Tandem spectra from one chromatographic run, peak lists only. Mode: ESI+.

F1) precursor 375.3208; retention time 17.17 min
263.046: 100
319.109: 82
233.084: 5
249.109: 4
270.241: 3
128.953: 2
235.080: 2
357.209: 2
123.118: 2
100.852: 1
97.108: 1
204.019: 1

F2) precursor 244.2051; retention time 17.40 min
227.256: 100
202.125: 97
193.773: 81
61.961: 58
145.069: 40
174.116: 33
186.052: 22
86.956: 19
208.205: 7

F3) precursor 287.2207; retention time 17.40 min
177.067: 100
256.235: 8
97.005: 4
160.976: 2
111.020: 2
99.080: 1
125.000: 1
224.965: 1
135.020: 1
162.974: 1

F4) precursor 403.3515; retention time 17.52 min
284.286: 100
385.366: 66
358.314: 45
283.314: 39
329.091: 33
340.250: 24
371.454: 22
255.089: 16
386.262: 14
367.275: 12
285.211: 10
361.207: 10
349.126: 9
291.312: 9
344.299: 9
165.199: 9
342.285: 7
327.390: 6
317.846: 6
273.187: 6
197.039: 6
124.986: 5
345.910: 5
265.309: 5
339.368: 5
321.120: 5
267.337: 5
202.122: 5
375.353: 5
122.860: 5
240.203: 4
135.120: 4
306.093: 4
122.107: 4
279.158: 4
317.165: 4

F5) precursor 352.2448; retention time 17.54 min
194.155: 100
306.254: 53
165.131: 46
210.130: 39
193.125: 36
350.316: 27
335.351: 14
166.034: 13
164.186: 9
334.361: 8
192.159: 7
209.103: 5
195.042: 4
237.135: 3
278.253: 3
180.144: 2
138.104: 2
212.214: 2
81.029: 1
253.286: 1
151.142: 1
239.165: 1

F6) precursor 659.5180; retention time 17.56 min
659.522: 100
642.551: 95
641.556: 35
601.494: 17
650.867: 14
627.557: 12
574.396: 11
561.163: 10
614.484: 9
644.345: 9
584.914: 9
518.332: 9
596.581: 9
615.455: 9
548.386: 8
599.311: 8
488.440: 8
496.372: 7
597.494: 7
632.431: 7
320.364: 7
447.390: 6
265.181: 6
573.592: 6
536.396: 6
184.045: 6
489.311: 6
491.476: 5
512.315: 5
444.328: 5
485.419: 5
474.210: 5
382.194: 5
519.408: 5
361.292: 5
221.912: 5

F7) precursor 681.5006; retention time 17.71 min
184.073: 100
194.114: 11
195.034: 11
185.076: 10
530.703: 5
433.858: 5
355.335: 5

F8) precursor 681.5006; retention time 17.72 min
294.147: 100
623.581: 83
663.493: 75
540.468: 70
605.465: 64
282.193: 34
583.466: 34
184.037: 33
195.142: 25
310.235: 25
341.423: 23
649.393: 22
664.517: 22
386.336: 22
622.921: 21
172.076: 20
278.274: 19
621.447: 19
487.724: 18
353.253: 17
259.184: 16
185.071: 16
352.355: 16
519.418: 15
569.516: 15
636.636: 14
625.474: 14
525.584: 14
369.305: 14
593.747: 13
552.389: 13
507.374: 12
217.133: 12
505.350: 12
570.364: 12
557.481: 12

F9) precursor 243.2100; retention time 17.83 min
187.190: 100
201.172: 92
215.123: 77
147.085: 71
159.144: 64
135.050: 59
145.090: 58
121.118: 49
131.072: 43
175.152: 37
161.148: 36
95.109: 22
149.094: 21
174.069: 20
136.063: 17
189.112: 13
151.173: 11
163.156: 9
97.112: 8
137.102: 7
113.056: 3
109.051: 2

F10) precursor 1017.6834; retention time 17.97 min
184.073: 100
496.339: 24
104.107: 19
522.355: 6
478.328: 5
125.000: 2
504.344: 1
258.109: 1

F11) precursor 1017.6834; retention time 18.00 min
522.365: 100
496.356: 88
625.457: 40
478.329: 14
504.364: 12
510.349: 7
679.413: 7
536.477: 6
958.771: 2
519.405: 2
497.250: 1
520.368: 1
523.313: 1
521.381: 1

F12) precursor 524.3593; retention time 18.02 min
184.073: 100
185.077: 33
186.077: 23
104.107: 5
506.350: 2
124.999: 2
105.110: 2
524.362: 1

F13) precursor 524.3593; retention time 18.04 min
506.404: 100
184.023: 75
185.006: 30
186.029: 20
504.438: 3
478.435: 2
505.527: 2
496.438: 2
479.466: 2
125.002: 1
339.259: 1
507.478: 1

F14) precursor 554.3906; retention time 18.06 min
413.292: 100
496.353: 38
536.359: 10
509.402: 6
537.445: 3
414.200: 2
495.387: 1

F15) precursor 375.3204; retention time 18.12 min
319.109: 100
263.046: 49
233.083: 6
109.101: 5
248.084: 5
155.107: 4
247.098: 3
95.085: 3
306.087: 3
144.917: 3
278.969: 3
173.119: 3
176.889: 3
283.273: 3
153.920: 2

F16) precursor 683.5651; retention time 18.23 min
294.144: 100
625.467: 82
633.492: 71
280.177: 54
665.373: 44
198.050: 41
354.348: 39
607.583: 34
172.059: 31
296.225: 29
386.305: 28
256.214: 24
498.468: 24
328.265: 15
282.254: 15
292.253: 14
286.162: 12
571.584: 12
276.192: 11
230.118: 11
311.357: 10
316.166: 10
210.133: 10
277.230: 9
436.536: 9
279.171: 8
521.448: 8
263.149: 8
269.163: 8
355.323: 8
624.463: 8
542.448: 8
212.118: 7
170.083: 7
579.289: 7
671.338: 7

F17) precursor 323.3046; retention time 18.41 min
278.198: 100
269.219: 12
277.346: 11
273.283: 9
268.247: 9
210.876: 7
189.072: 6
243.116: 6
280.999: 5
263.242: 5
179.079: 5
177.185: 4
291.202: 4
261.152: 3
218.980: 3
287.094: 3
266.132: 3
253.097: 2
213.029: 2

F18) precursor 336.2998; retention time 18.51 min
319.376: 100
318.377: 44
224.053: 40
279.208: 27
233.192: 21
191.124: 20
277.299: 20
179.168: 18
291.839: 17
162.072: 12

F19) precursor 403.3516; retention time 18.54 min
284.266: 100
283.262: 32
175.884: 2
135.060: 2
294.214: 2
104.006: 2
329.342: 2
127.156: 2

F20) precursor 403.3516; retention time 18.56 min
284.265: 100
283.340: 53
385.340: 44
329.087: 13
358.265: 9
260.208: 6
247.035: 5
345.183: 5
386.278: 3
320.040: 3
376.071: 3
361.290: 3
333.264: 3
285.272: 2
293.295: 2
321.178: 2
347.959: 2
295.197: 2
347.359: 2
343.173: 2
187.196: 2
375.129: 2
238.888: 2
340.192: 1
263.210: 1
217.089: 1
325.198: 1
371.283: 1

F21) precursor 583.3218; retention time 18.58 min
498.255: 100
437.203: 60
155.010: 30
167.979: 23
314.276: 16
341.303: 15
313.272: 11
95.085: 6
184.072: 6
147.003: 5
98.984: 5
195.052: 5
128.953: 4
215.954: 4
479.652: 4
323.015: 3
161.132: 3
186.159: 3
161.061: 3
300.180: 3
274.832: 3
538.869: 3

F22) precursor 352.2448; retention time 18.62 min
334.389: 100
335.303: 59
193.025: 46
194.049: 27
280.211: 23
306.294: 21
164.086: 19
294.205: 16
147.110: 12
210.010: 10
126.969: 9
282.748: 8
299.283: 8
264.184: 8
238.121: 8
336.163: 8
165.069: 7

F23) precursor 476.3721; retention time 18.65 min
415.240: 100
433.240: 80
458.239: 18
416.239: 3
434.193: 3
417.256: 3
459.318: 2
420.354: 2
353.367: 1

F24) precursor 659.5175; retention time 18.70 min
133.086: 100
184.073: 65
177.111: 24
498.251: 20
134.089: 16
437.203: 13
90.063: 12
499.212: 8
239.204: 8
494.131: 7
599.064: 7
474.760: 7
591.966: 7
352.090: 6
630.657: 6
287.150: 6
231.001: 6

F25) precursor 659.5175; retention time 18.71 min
460.353: 100
642.560: 95
459.231: 83
518.407: 18
599.261: 16
641.477: 16
598.379: 15
221.251: 13
392.983: 12
627.484: 11
474.341: 10
378.287: 9
583.733: 8
177.119: 8
561.280: 7
612.388: 6
600.375: 6
559.431: 6
616.152: 6
613.677: 6
184.020: 5
416.098: 5
615.220: 5
497.506: 5
574.194: 4
636.472: 4
548.311: 4
470.236: 3
588.258: 3
404.357: 3
348.186: 3
487.515: 3
542.605: 3
555.045: 3
446.688: 3
624.925: 3

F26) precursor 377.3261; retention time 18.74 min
359.224: 100
233.083: 66
294.161: 33
360.213: 29
238.216: 17
204.056: 13
133.085: 11
178.042: 10
278.166: 9
206.072: 8
195.122: 8
173.141: 7
97.102: 7
317.203: 6
151.095: 6
222.067: 6
276.147: 6
128.107: 5
175.017: 5
268.287: 5
291.179: 5
222.973: 5
245.208: 5
175.132: 5
112.847: 4

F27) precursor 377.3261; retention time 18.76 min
359.272: 100
195.153: 39
360.404: 22
361.234: 8
174.155: 7
189.192: 6
345.376: 6
170.094: 6
133.087: 5
293.242: 5
125.085: 4
154.114: 4
324.323: 4
107.096: 4
233.192: 4
276.194: 4
146.176: 3
142.136: 3
321.125: 3
137.102: 3
252.300: 3
209.198: 3
275.129: 2
289.069: 2
113.141: 2
217.186: 2
204.023: 2
321.959: 2
323.282: 2
177.086: 2
171.003: 2
236.275: 1
237.050: 1
333.940: 1
267.087: 1
255.186: 1

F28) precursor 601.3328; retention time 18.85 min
583.693: 100
584.374: 73
320.221: 42
360.107: 37
540.405: 30
335.147: 29
341.304: 28
481.557: 24
555.650: 22
489.286: 20
353.214: 20
509.260: 19
294.993: 18
503.368: 17
184.979: 15
301.370: 15
313.181: 13
245.261: 12
520.421: 11
582.523: 10
265.189: 9
394.871: 8
539.312: 8
431.045: 7
317.304: 6
497.334: 6
558.103: 4

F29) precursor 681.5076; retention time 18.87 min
623.573: 100
292.290: 22
663.536: 20
672.858: 14
622.589: 8
605.616: 7
635.232: 6
540.404: 6
583.585: 6
210.122: 6
310.117: 6
285.276: 5
341.377: 5
296.147: 5
256.296: 4
294.245: 4
280.304: 4
463.315: 4
646.499: 4
637.390: 4
604.910: 3
596.483: 3
664.440: 3
293.204: 3
193.134: 3
453.757: 3
175.084: 3
570.643: 3
386.409: 2
262.137: 2
251.122: 2
647.148: 2
565.727: 2
620.224: 2
226.214: 2
337.391: 2

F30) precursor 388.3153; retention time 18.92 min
370.879: 100
343.254: 72
332.321: 18
325.352: 15
163.037: 15
194.224: 14
356.291: 11
326.046: 9
314.287: 7
343.979: 7
353.246: 7
281.255: 7
201.211: 6
185.919: 6
177.051: 6
274.155: 5
256.134: 5
267.202: 5
271.192: 5
282.273: 5
179.219: 4
244.114: 4
138.020: 4
169.111: 3

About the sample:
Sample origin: Mus musculus
Instrument: LTQ Orbitrap Velos
Study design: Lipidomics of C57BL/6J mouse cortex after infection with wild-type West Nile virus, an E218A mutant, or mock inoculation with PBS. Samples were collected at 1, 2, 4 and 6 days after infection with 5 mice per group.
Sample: treatment: wild-type West Nile virus; extract: MPLEx chloroform/methanol, lipid phase; material: brain cortex; time: 2 days; method: LC-MS/MS lipidomics, positive mode, C18 150 mm; strain: C57BL/6J
Data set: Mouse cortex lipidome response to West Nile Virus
